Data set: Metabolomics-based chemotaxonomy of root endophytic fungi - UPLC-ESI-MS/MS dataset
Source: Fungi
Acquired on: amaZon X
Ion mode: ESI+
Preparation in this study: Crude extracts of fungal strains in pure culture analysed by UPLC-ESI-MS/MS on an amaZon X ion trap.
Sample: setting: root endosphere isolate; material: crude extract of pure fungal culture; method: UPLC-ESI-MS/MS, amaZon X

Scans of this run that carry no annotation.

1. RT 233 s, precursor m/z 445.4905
| m/z | rel. int. |
|---|---|
| 133.1066 | 100 |
| 145.0943 | 39 |
| 177.0389 | 69 |
| 188.9613 | 27 |
| 195.0966 | 38 |
| 207.0970 | 28 |
| 215.0718 | 34 |
| 239.0908 | 45 |
| 251.0599 | 49 |
| 295.0594 | 29 |
| 339.1516 | 46 |
| 357.1754 | 77 |
| 401.1844 | 83 |
| 427.1942 | 21 |

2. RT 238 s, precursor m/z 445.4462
| m/z | rel. int. |
|---|---|
| 133.0644 | 100 |
| 145.0356 | 45 |
| 177.0539 | 54 |
| 189.0258 | 55 |
| 195.1955 | 22 |
| 207.0489 | 22 |
| 215.0428 | 55 |
| 239.0784 | 54 |
| 251.1159 | 42 |
| 295.1024 | 38 |
| 339.1826 | 42 |
| 357.1716 | 83 |
| 401.1573 | 64 |
| 427.1584 | 35 |

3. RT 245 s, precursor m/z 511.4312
| m/z | rel. int. |
|---|---|
| 261.1720 | 11 |
| 273.2408 | 10 |
| 287.1730 | 13 |
| 317.0877 | 19 |
| 355.6790 | 10 |
| 361.0762 | 23 |
| 379.1262 | 23 |
| 405.1193 | 27 |
| 420.2017 | 29 |
| 449.0706 | 11 |
| 467.1948 | 100 |
| 474.9024 | 10 |
| 492.2140 | 66 |
| 493.2892 | 31 |

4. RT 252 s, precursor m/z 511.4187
| m/z | rel. int. |
|---|---|
| 215.1470 | 20 |
| 273.1468 | 20 |
| 361.0901 | 18 |
| 361.2636 | 30 |
| 405.1593 | 22 |
| 423.2993 | 30 |
| 424.1964 | 32 |
| 449.1416 | 35 |
| 467.1188 | 100 |
| 467.3387 | 23 |
| 468.2274 | 28 |
| 476.1620 | 23 |
| 493.1255 | 23 |
| 494.1274 | 69 |

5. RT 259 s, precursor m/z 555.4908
| m/z | rel. int. |
|---|---|
| 214.9254 | 31 |
| 286.9437 | 29 |
| 317.2064 | 18 |
| 361.1803 | 31 |
| 405.1419 | 71 |
| 449.0291 | 24 |
| 450.0225 | 58 |
| 467.2320 | 87 |
| 467.5660 | 21 |
| 481.0842 | 29 |
| 494.3030 | 25 |
| 511.1887 | 91 |
| 512.1886 | 100 |
| 538.2732 | 23 |

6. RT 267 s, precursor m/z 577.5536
| m/z | rel. int. |
|---|---|
| 177.0728 | 40 |
| 189.0011 | 39 |
| 215.0741 | 24 |
| 239.1081 | 24 |
| 283.0560 | 46 |
| 295.0981 | 34 |
| 303.1722 | 20 |
| 339.1400 | 61 |
| 383.1564 | 23 |
| 401.1702 | 21 |
| 427.2263 | 45 |
| 471.1331 | 21 |
| 489.2299 | 100 |
| 533.2354 | 65 |

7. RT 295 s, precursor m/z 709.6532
| m/z | rel. int. |
|---|---|
| 215.1265 | 49 |
| 239.0626 | 54 |
| 283.2122 | 100 |
| 424.1447 | 45 |
| 427.1869 | 73 |
| 572.0532 | 53 |
| 577.1378 | 46 |
| 621.2487 | 47 |
| 622.1450 | 68 |
| 646.9777 | 47 |
| 665.3229 | 53 |
| 691.3024 | 66 |
| 692.1833 | 48 |
| 693.1470 | 49 |

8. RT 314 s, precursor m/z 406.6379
| m/z | rel. int. |
|---|---|
| 231.0696 | 7 |
| 233.1415 | 5 |
| 249.1221 | 6 |
| 280.0991 | 7 |
| 310.1160 | 5 |
| 328.1703 | 21 |
| 342.1670 | 9 |
| 360.1564 | 41 |
| 361.1825 | 5 |
| 370.1585 | 7 |
| 372.1811 | 5 |
| 388.1484 | 100 |
| 389.1764 | 16 |
| 390.1799 | 31 |

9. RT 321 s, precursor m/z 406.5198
| m/z | rel. int. |
|---|---|
| 186.0015 | 9 |
| 221.1456 | 6 |
| 231.0798 | 4 |
| 328.2011 | 16 |
| 342.1190 | 12 |
| 360.1737 | 30 |
| 361.1723 | 7 |
| 370.1775 | 5 |
| 377.1816 | 8 |
| 378.1651 | 9 |
| 387.1497 | 5 |
| 388.1613 | 100 |
| 389.1925 | 17 |
| 390.1771 | 23 |

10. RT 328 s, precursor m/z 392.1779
| m/z | rel. int. |
|---|---|
| 254.1169 | 4 |
| 256.0964 | 7 |
| 284.1094 | 13 |
| 310.1118 | 10 |
| 328.1810 | 4 |
| 336.1123 | 18 |
| 337.1081 | 3 |
| 346.1960 | 14 |
| 350.1475 | 9 |
| 356.2000 | 4 |
| 364.1898 | 100 |
| 365.1732 | 21 |
| 374.1325 | 47 |
| 375.1559 | 14 |

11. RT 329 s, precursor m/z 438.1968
| m/z | rel. int. |
|---|---|
| 388.1314 | 12 |
| 389.1747 | 4 |
| 406.1931 | 100 |
| 407.1647 | 21 |
| 418.1745 | 3 |
| 420.1747 | 59 |
| 421.1840 | 21 |

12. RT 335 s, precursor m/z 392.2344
| m/z | rel. int. |
|---|---|
| 256.1308 | 7 |
| 284.1157 | 8 |
| 310.1049 | 10 |
| 336.1003 | 19 |
| 346.1629 | 44 |
| 347.1779 | 11 |
| 356.1950 | 8 |
| 362.2003 | 17 |
| 364.1817 | 65 |
| 365.1739 | 22 |
| 372.1400 | 14 |
| 373.1317 | 8 |
| 374.1532 | 100 |
| 375.1436 | 19 |

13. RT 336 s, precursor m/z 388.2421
| m/z | rel. int. |
|---|---|
| 252.1282 | 3 |
| 280.1143 | 12 |
| 306.1097 | 3 |
| 318.1457 | 5 |
| 332.1385 | 17 |
| 342.1797 | 7 |
| 346.1149 | 4 |
| 358.2148 | 10 |
| 360.1585 | 100 |
| 361.1646 | 24 |
| 370.1790 | 42 |
| 371.1550 | 11 |

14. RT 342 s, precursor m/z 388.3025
| m/z | rel. int. |
|---|---|
| 252.0741 | 6 |
| 280.0796 | 13 |
| 318.1094 | 4 |
| 332.0758 | 10 |
| 342.1805 | 9 |
| 360.1725 | 100 |
| 361.1792 | 31 |
| 370.1596 | 36 |
| 371.1443 | 8 |

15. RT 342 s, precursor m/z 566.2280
| m/z | rel. int. |
|---|---|
| 358.1598 | 13 |
| 359.1857 | 4 |
| 386.1376 | 100 |
| 387.1365 | 26 |
| 388.1621 | 9 |
| 404.1882 | 4 |
| 547.2151 | 3 |

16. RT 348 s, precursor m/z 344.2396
| m/z | rel. int. |
|---|---|
| 123.0417 | 42 |
| 185.0873 | 78 |
| 195.0342 | 27 |
| 203.0785 | 100 |
| 213.0296 | 44 |
| 231.0483 | 92 |
| 249.1853 | 26 |
| 270.9602 | 35 |
| 316.0511 | 29 |
| 317.2341 | 26 |
| 324.1533 | 48 |
| 325.0402 | 84 |
| 326.1539 | 97 |
| 327.2318 | 29 |

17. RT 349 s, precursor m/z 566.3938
| m/z | rel. int. |
|---|---|
| 358.1631 | 21 |
| 359.1894 | 5 |
| 368.1247 | 3 |
| 386.1617 | 100 |
| 387.1574 | 23 |
| 388.1544 | 72 |
| 389.1701 | 5 |
| 404.1731 | 32 |
| 405.1614 | 6 |
| 534.2034 | 3 |
| 547.2306 | 14 |
| 548.1523 | 16 |
| 549.0799 | 9 |
| 550.1102 | 4 |

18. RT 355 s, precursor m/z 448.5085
| m/z | rel. int. |
|---|---|
| 228.0339 | 19 |
| 388.1897 | 3 |
| 402.1537 | 4 |
| 419.2348 | 3 |
| 420.1980 | 100 |
| 421.1995 | 32 |
| 422.1862 | 5 |
| 430.1775 | 22 |
| 431.1489 | 6 |
| 432.1515 | 4 |

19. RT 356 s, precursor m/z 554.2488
| m/z | rel. int. |
|---|---|
| 289.0485 | 19 |
| 303.1055 | 13 |
| 346.1595 | 13 |
| 364.1653 | 11 |
| 374.1290 | 100 |
| 375.1451 | 35 |
| 391.1424 | 12 |
| 392.1954 | 54 |
| 393.1335 | 12 |
| 508.2175 | 14 |
| 535.1978 | 32 |
| 536.1682 | 78 |
| 537.1608 | 36 |
| 538.1630 | 36 |

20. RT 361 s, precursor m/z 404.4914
| m/z | rel. int. |
|---|---|
| 246.1075 | 8 |
| 266.0284 | 5 |
| 294.0678 | 4 |
| 340.1292 | 4 |
| 344.1650 | 4 |
| 358.1900 | 14 |
| 359.1673 | 4 |
| 376.1871 | 11 |
| 378.1707 | 6 |
| 386.1500 | 100 |
| 387.1808 | 25 |
| 388.1395 | 4 |

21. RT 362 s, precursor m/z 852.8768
| m/z | rel. int. |
|---|---|
| 398.3348 | 24 |
| 399.3661 | 8 |
| 560.3916 | 4 |
| 706.4312 | 100 |
| 707.4006 | 49 |
| 708.4031 | 12 |

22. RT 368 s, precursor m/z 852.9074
| m/z | rel. int. |
|---|---|
| 398.2804 | 16 |
| 399.3157 | 6 |
| 706.4033 | 100 |
| 707.3876 | 42 |
| 708.3884 | 8 |

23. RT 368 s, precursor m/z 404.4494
| m/z | rel. int. |
|---|---|
| 246.1219 | 4 |
| 266.0680 | 4 |
| 294.0693 | 3 |
| 340.2045 | 4 |
| 344.0901 | 5 |
| 358.1584 | 23 |
| 359.1634 | 5 |
| 368.1692 | 4 |
| 376.1868 | 13 |
| 377.2040 | 3 |
| 386.1433 | 100 |
| 387.1285 | 24 |
| 388.1099 | 4 |

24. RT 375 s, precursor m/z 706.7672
| m/z | rel. int. |
|---|---|
| 380.2948 | 5 |
| 381.1726 | 4 |
| 398.3054 | 48 |
| 399.3435 | 17 |
| 560.3456 | 100 |
| 561.3398 | 38 |
| 562.3663 | 6 |
| 572.2095 | 4 |
| 578.2170 | 4 |
| 652.9281 | 4 |
| 674.1391 | 4 |
| 687.3015 | 5 |
| 688.1887 | 12 |
| 689.2386 | 14 |

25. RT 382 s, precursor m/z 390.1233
| m/z | rel. int. |
|---|---|
| 215.0645 | 23 |
| 217.1549 | 9 |
| 280.0477 | 12 |
| 332.1127 | 14 |
| 342.2433 | 16 |
| 344.1369 | 58 |
| 345.0811 | 10 |
| 360.1632 | 100 |
| 361.2158 | 20 |
| 362.1893 | 29 |
| 370.1509 | 62 |
| 371.2216 | 12 |
| 372.1435 | 43 |
| 373.1447 | 11 |

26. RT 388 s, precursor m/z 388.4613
| m/z | rel. int. |
|---|---|
| 252.1088 | 5 |
| 280.0789 | 7 |
| 324.1734 | 4 |
| 332.1027 | 16 |
| 342.1838 | 33 |
| 343.1879 | 9 |
| 358.2004 | 4 |
| 359.1845 | 4 |
| 360.1787 | 100 |
| 361.1725 | 22 |
| 362.1740 | 4 |
| 370.1378 | 56 |
| 371.1347 | 9 |
| 372.1269 | 5 |

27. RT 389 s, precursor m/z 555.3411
| m/z | rel. int. |
|---|---|
| 289.0765 | 100 |
| 290.0940 | 15 |
| 374.0943 | 4 |
| 417.1196 | 10 |
| 508.1186 | 3 |
| 536.1464 | 14 |
| 537.2055 | 5 |
| 538.1643 | 6 |

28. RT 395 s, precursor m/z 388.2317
| m/z | rel. int. |
|---|---|
| 252.0981 | 4 |
| 280.0755 | 13 |
| 306.0731 | 5 |
| 332.1109 | 12 |
| 333.1049 | 4 |
| 342.1999 | 11 |
| 343.1418 | 3 |
| 346.1232 | 4 |
| 358.2035 | 8 |
| 359.1336 | 3 |
| 360.1757 | 100 |
| 361.1808 | 20 |
| 370.1625 | 47 |
| 371.1882 | 12 |

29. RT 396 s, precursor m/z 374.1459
| m/z | rel. int. |
|---|---|
| 202.1773 | 3 |
| 215.1287 | 3 |
| 238.1072 | 5 |
| 266.1056 | 5 |
| 313.1287 | 4 |
| 318.1276 | 9 |
| 346.1909 | 100 |
| 347.2079 | 21 |
| 354.1302 | 9 |
| 356.1826 | 28 |
| 357.1523 | 7 |

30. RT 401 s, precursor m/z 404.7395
| m/z | rel. int. |
|---|---|
| 246.1319 | 9 |
| 266.0909 | 6 |
| 294.0870 | 6 |
| 358.1855 | 14 |
| 360.2504 | 4 |
| 368.1357 | 9 |
| 376.1881 | 9 |
| 377.1927 | 5 |
| 386.1807 | 94 |
| 387.1700 | 20 |
| 388.1662 | 100 |

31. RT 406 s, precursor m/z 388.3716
| m/z | rel. int. |
|---|---|
| 252.0630 | 5 |
| 266.0141 | 3 |
| 280.0486 | 10 |
| 306.0908 | 3 |
| 332.1297 | 19 |
| 333.1134 | 4 |
| 342.2186 | 8 |
| 346.0730 | 3 |
| 360.1751 | 100 |
| 361.1948 | 23 |
| 370.1687 | 38 |
| 371.1702 | 9 |

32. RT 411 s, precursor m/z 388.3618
| m/z | rel. int. |
|---|---|
| 238.0771 | 3 |
| 252.0576 | 7 |
| 280.0736 | 9 |
| 306.0715 | 4 |
| 324.1683 | 4 |
| 332.1107 | 11 |
| 333.1278 | 3 |
| 342.1443 | 13 |
| 343.1829 | 3 |
| 360.1689 | 100 |
| 361.1932 | 24 |
| 370.1592 | 37 |
| 371.1385 | 9 |

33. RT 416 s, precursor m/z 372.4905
| m/z | rel. int. |
|---|---|
| 236.1139 | 5 |
| 264.1349 | 6 |
| 282.1549 | 4 |
| 308.1280 | 5 |
| 316.1864 | 11 |
| 326.2107 | 24 |
| 327.2083 | 5 |
| 336.1696 | 4 |
| 344.1972 | 100 |
| 345.1829 | 22 |
| 354.1491 | 39 |
| 355.1601 | 8 |

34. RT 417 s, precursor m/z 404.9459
| m/z | rel. int. |
|---|---|
| 156.0249 | 10 |
| 246.1133 | 10 |
| 294.1033 | 5 |
| 344.1288 | 5 |
| 358.1685 | 16 |
| 359.1962 | 6 |
| 360.1138 | 4 |
| 368.1405 | 8 |
| 371.1478 | 5 |
| 376.1691 | 14 |
| 386.1354 | 100 |
| 387.1470 | 26 |
| 388.1687 | 53 |
| 397.4596 | 4 |

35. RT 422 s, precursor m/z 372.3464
| m/z | rel. int. |
|---|---|
| 236.0801 | 5 |
| 264.0749 | 6 |
| 308.1910 | 6 |
| 316.1128 | 12 |
| 326.1763 | 15 |
| 327.2384 | 4 |
| 330.1915 | 3 |
| 344.1791 | 100 |
| 345.1616 | 23 |
| 354.1472 | 32 |
| 355.1499 | 8 |

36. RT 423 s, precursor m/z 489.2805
| m/z | rel. int. |
|---|---|
| 339.2466 | 6 |
| 340.1271 | 9 |
| 357.1480 | 14 |
| 382.1077 | 4 |
| 399.1723 | 19 |
| 400.1790 | 3 |
| 459.1316 | 3 |
| 472.1664 | 100 |
| 473.1957 | 29 |

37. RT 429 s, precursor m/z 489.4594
| m/z | rel. int. |
|---|---|
| 339.1744 | 4 |
| 340.1559 | 11 |
| 357.1726 | 14 |
| 382.1778 | 4 |
| 399.1927 | 21 |
| 400.1810 | 4 |
| 470.2646 | 3 |
| 471.2591 | 5 |
| 472.2105 | 100 |
| 473.1950 | 30 |

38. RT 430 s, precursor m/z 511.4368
| m/z | rel. int. |
|---|---|
| 279.0700 | 100 |
| 280.0511 | 16 |
| 386.1568 | 13 |
| 387.1668 | 6 |
| 388.1383 | 23 |
| 449.2191 | 4 |
| 452.1963 | 4 |
| 477.2321 | 5 |
| 478.3438 | 5 |
| 481.1794 | 5 |
| 492.2740 | 26 |
| 493.2185 | 33 |
| 494.2063 | 14 |
| 495.1614 | 18 |

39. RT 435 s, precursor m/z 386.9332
| m/z | rel. int. |
|---|---|
| 144.0846 | 10 |
| 200.1175 | 40 |
| 201.1344 | 5 |
| 228.0852 | 8 |
| 278.0682 | 4 |
| 332.1585 | 6 |
| 340.1464 | 18 |
| 341.1749 | 5 |
| 342.2462 | 7 |
| 358.1522 | 100 |
| 359.1471 | 20 |
| 360.1443 | 59 |
| 368.0846 | 6 |
| 370.1466 | 21 |

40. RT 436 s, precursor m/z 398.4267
| m/z | rel. int. |
|---|---|
| 149.0660 | 7 |
| 253.2020 | 9 |
| 261.0479 | 18 |
| 338.1005 | 9 |
| 339.1081 | 13 |
| 351.0222 | 9 |
| 353.0901 | 10 |
| 377.3656 | 9 |
| 379.1632 | 10 |
| 380.1534 | 100 |
| 381.1158 | 41 |
| 382.1019 | 10 |
| 388.1375 | 9 |
| 396.2139 | 8 |

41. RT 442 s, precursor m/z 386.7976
| m/z | rel. int. |
|---|---|
| 200.1071 | 17 |
| 278.0615 | 19 |
| 280.1103 | 20 |
| 322.1535 | 11 |
| 332.1190 | 7 |
| 340.1523 | 39 |
| 341.1601 | 7 |
| 342.1608 | 8 |
| 358.1528 | 100 |
| 359.1451 | 22 |
| 360.1881 | 68 |
| 368.1450 | 16 |
| 369.1752 | 6 |
| 370.1548 | 27 |

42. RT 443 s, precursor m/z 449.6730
| m/z | rel. int. |
|---|---|
| 229.0372 | 3 |
| 257.1244 | 5 |
| 314.1701 | 22 |
| 315.1832 | 11 |
| 316.1410 | 16 |
| 317.1758 | 8 |
| 363.1243 | 85 |
| 364.1646 | 16 |
| 365.1565 | 100 |
| 366.1511 | 17 |
| 405.1867 | 8 |
| 418.1555 | 7 |
| 430.3549 | 4 |

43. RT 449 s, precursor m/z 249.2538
| m/z | rel. int. |
|---|---|
| 181.0623 | 17 |
| 191.0962 | 5 |
| 201.0607 | 7 |
| 203.0784 | 7 |
| 204.0505 | 10 |
| 207.0174 | 17 |
| 213.0159 | 9 |
| 219.0528 | 15 |
| 231.0709 | 100 |

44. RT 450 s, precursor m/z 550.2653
| m/z | rel. int. |
|---|---|
| 181.0269 | 19 |
| 231.0430 | 48 |
| 300.9549 | 19 |
| 420.0087 | 20 |
| 484.0736 | 24 |
| 485.0686 | 19 |
| 487.0782 | 26 |
| 501.0247 | 58 |
| 502.0786 | 100 |
| 503.0683 | 39 |
| 504.0883 | 26 |
| 514.0613 | 36 |
| 532.0509 | 47 |
| 533.0869 | 76 |

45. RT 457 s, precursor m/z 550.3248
| m/z | rel. int. |
|---|---|
| 301.0687 | 4 |
| 388.2525 | 5 |
| 504.1192 | 3 |
| 506.1863 | 4 |
| 513.2539 | 4 |
| 514.0387 | 4 |
| 516.1216 | 3 |
| 522.0574 | 4 |
| 524.0844 | 6 |
| 531.0688 | 11 |
| 531.3134 | 7 |
| 532.1205 | 15 |
| 533.2277 | 100 |
| 534.2206 | 28 |

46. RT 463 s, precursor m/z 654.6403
| m/z | rel. int. |
|---|---|
| 342.1902 | 36 |
| 360.1363 | 94 |
| 361.1965 | 29 |
| 386.1523 | 37 |
| 387.1653 | 22 |
| 388.1831 | 82 |
| 590.2372 | 23 |
| 608.3233 | 39 |
| 626.2797 | 100 |
| 627.3047 | 36 |
| 635.2564 | 30 |
| 636.2572 | 84 |
| 637.3133 | 30 |
| 638.2087 | 27 |

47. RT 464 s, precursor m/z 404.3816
| m/z | rel. int. |
|---|---|
| 246.1651 | 9 |
| 266.0873 | 5 |
| 294.0906 | 4 |
| 344.1672 | 13 |
| 358.1570 | 13 |
| 359.1776 | 5 |
| 368.1466 | 4 |
| 376.1682 | 12 |
| 377.1888 | 3 |
| 384.2895 | 3 |
| 385.2083 | 17 |
| 386.1453 | 100 |
| 387.1582 | 27 |

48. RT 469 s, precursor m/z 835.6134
| m/z | rel. int. |
|---|---|
| 360.1972 | 14 |
| 370.1788 | 4 |
| 388.1655 | 100 |
| 389.2042 | 18 |

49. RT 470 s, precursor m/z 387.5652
| m/z | rel. int. |
|---|---|
| 200.1002 | 11 |
| 252.0396 | 9 |
| 280.0847 | 15 |
| 332.1121 | 14 |
| 340.1289 | 17 |
| 342.1837 | 14 |
| 344.1638 | 9 |
| 358.1526 | 54 |
| 359.1377 | 13 |
| 360.1843 | 100 |
| 361.1635 | 24 |
| 368.1455 | 7 |
| 370.1953 | 44 |
| 371.1898 | 11 |

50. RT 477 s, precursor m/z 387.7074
| m/z | rel. int. |
|---|---|
| 200.1284 | 9 |
| 246.1089 | 8 |
| 280.0988 | 10 |
| 318.0934 | 6 |
| 332.1379 | 12 |
| 340.1852 | 7 |
| 342.2005 | 14 |
| 358.1716 | 41 |
| 359.2045 | 10 |
| 360.1835 | 100 |
| 361.1712 | 16 |
| 368.1403 | 7 |
| 370.1212 | 36 |
| 371.1575 | 12 |

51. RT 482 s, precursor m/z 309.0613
| m/z | rel. int. |
|---|---|
| 119.0372 | 19 |
| 137.0956 | 26 |
| 165.1061 | 22 |
| 189.1587 | 38 |
| 193.0864 | 23 |
| 199.1197 | 41 |
| 217.1194 | 19 |
| 227.1752 | 22 |
| 229.1514 | 29 |
| 237.1063 | 18 |
| 255.1611 | 20 |
| 273.1550 | 46 |
| 289.1349 | 31 |
| 291.1577 | 100 |

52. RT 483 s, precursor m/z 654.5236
| m/z | rel. int. |
|---|---|
| 360.2123 | 61 |
| 361.1757 | 18 |
| 370.1602 | 21 |
| 386.1755 | 57 |
| 387.1291 | 19 |
| 388.1657 | 100 |
| 389.2050 | 25 |
| 404.2278 | 16 |
| 608.2496 | 30 |
| 626.2809 | 55 |
| 627.3929 | 26 |
| 635.2692 | 27 |
| 636.2317 | 67 |
| 637.2973 | 32 |

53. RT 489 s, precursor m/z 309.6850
| m/z | rel. int. |
|---|---|
| 145.0815 | 20 |
| 147.0811 | 22 |
| 165.0889 | 24 |
| 192.9879 | 15 |
| 197.0558 | 22 |
| 198.9987 | 23 |
| 199.1707 | 20 |
| 227.1353 | 16 |
| 229.2016 | 21 |
| 255.1174 | 22 |
| 273.1351 | 34 |
| 290.2974 | 16 |
| 291.0541 | 100 |
| 291.2460 | 24 |

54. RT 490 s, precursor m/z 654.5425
| m/z | rel. int. |
|---|---|
| 360.1949 | 48 |
| 386.1526 | 48 |
| 388.1571 | 58 |
| 608.3065 | 28 |
| 610.2579 | 60 |
| 618.2531 | 26 |
| 620.2357 | 52 |
| 626.2925 | 70 |
| 628.2645 | 67 |
| 634.3235 | 42 |
| 635.2781 | 59 |
| 636.2687 | 100 |
| 637.2353 | 54 |
| 638.2662 | 42 |

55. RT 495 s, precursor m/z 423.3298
| m/z | rel. int. |
|---|---|
| 161.0048 | 26 |
| 184.9593 | 31 |
| 223.0229 | 29 |
| 241.0459 | 27 |
| 295.1031 | 100 |
| 351.0249 | 44 |
| 372.0429 | 25 |
| 403.1556 | 24 |
| 404.1926 | 73 |
| 405.1733 | 52 |
| 406.0899 | 31 |
| 406.2721 | 23 |
| 406.6819 | 25 |
| 407.1974 | 33 |

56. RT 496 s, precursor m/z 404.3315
| m/z | rel. int. |
|---|---|
| 246.1084 | 7 |
| 266.0509 | 4 |
| 282.0363 | 3 |
| 294.0908 | 7 |
| 344.1070 | 4 |
| 358.1609 | 17 |
| 359.1558 | 4 |
| 368.1860 | 4 |
| 376.1526 | 13 |
| 386.1599 | 100 |
| 387.1243 | 18 |

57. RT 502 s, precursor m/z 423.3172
| m/z | rel. int. |
|---|---|
| 190.0520 | 12 |
| 295.1293 | 29 |
| 349.1422 | 14 |
| 369.0844 | 24 |
| 385.2530 | 18 |
| 386.1139 | 30 |
| 387.1230 | 18 |
| 395.2352 | 21 |
| 396.0225 | 16 |
| 403.1951 | 15 |
| 404.1837 | 76 |
| 405.1819 | 100 |
| 406.1449 | 34 |
| 420.7099 | 15 |

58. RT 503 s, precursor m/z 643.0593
| m/z | rel. int. |
|---|---|
| 331.1658 | 18 |
| 388.1725 | 16 |
| 392.1355 | 13 |
| 596.2041 | 15 |
| 597.2886 | 14 |
| 599.2900 | 12 |
| 606.2168 | 13 |
| 610.2202 | 16 |
| 613.1771 | 11 |
| 614.2498 | 27 |
| 623.2883 | 44 |
| 624.2258 | 100 |
| 625.3090 | 56 |
| 626.2606 | 58 |

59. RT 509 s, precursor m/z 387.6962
| m/z | rel. int. |
|---|---|
| 200.0946 | 15 |
| 246.1181 | 14 |
| 280.0870 | 17 |
| 322.1456 | 12 |
| 324.1983 | 9 |
| 332.1252 | 15 |
| 340.0826 | 21 |
| 358.1815 | 65 |
| 359.1449 | 16 |
| 360.1494 | 100 |
| 361.1487 | 28 |
| 368.1326 | 16 |
| 370.1618 | 49 |
| 371.1688 | 20 |

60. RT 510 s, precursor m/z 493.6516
| m/z | rel. int. |
|---|---|
| 163.0757 | 46 |
| 176.0381 | 7 |
| 181.0695 | 40 |
| 197.9905 | 8 |
| 199.0618 | 81 |
| 403.3155 | 100 |
| 404.3007 | 28 |
| 443.8105 | 14 |
| 459.2097 | 9 |
| 474.2834 | 14 |
| 474.8783 | 7 |
| 475.2125 | 12 |
| 476.1705 | 20 |
| 477.2333 | 34 |
